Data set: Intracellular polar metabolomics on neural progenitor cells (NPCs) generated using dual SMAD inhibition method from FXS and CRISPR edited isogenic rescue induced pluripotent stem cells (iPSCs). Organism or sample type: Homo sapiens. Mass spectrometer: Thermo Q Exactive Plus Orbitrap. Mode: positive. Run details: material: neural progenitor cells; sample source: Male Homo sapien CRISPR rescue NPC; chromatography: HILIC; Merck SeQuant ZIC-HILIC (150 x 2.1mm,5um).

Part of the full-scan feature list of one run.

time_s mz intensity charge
511 142.032 3.3e5 -
511 316.189 2.0e5 -
511 133.097 1.5e5 -
511 416.373 1.3e5 -
511 143.154 1.2e5 -
511 372.150 1.0e5 -
511 222.116 9.8e4 -
511 200.139 7.8e4 -
513 76.022 4.3e5 -
513 386.068 3.8e5 -
513 100.022 3.5e5 -
513 77.022 3.3e5 -
513 291.064 3.1e5 -
513 212.084 8.7e4 -
514 89.108 2.3e5 -
514 384.114 2.0e5 -
514 152.049 1.8e5 -
514 116.017 1.3e5 -
514 101.060 1.1e5 -
514 164.128 9.0e4 -
516 519.178 5.7e5 -
516 148.079 5.1e5 -
516 89.079 4.8e5 -
516 264.101 4.3e5 -
516 150.077 2.4e5 -
516 252.107 2.3e5 -
516 156.113 2.1e5 -
516 183.080 1.9e5 -
516 568.184 1.6e5 -
516 391.193 1.6e5 -
516 213.093 9.7e4 -
517 114.103 8.0e5 -
517 226.037 2.8e5 -
517 333.177 2.3e5 -
517 180.062 2.0e5 -
517 266.123 1.7e5 -
517 160.097 1.6e5 -
517 477.113 1.6e5 -
517 161.165 1.1e5 -
517 277.199 1.0e5 -
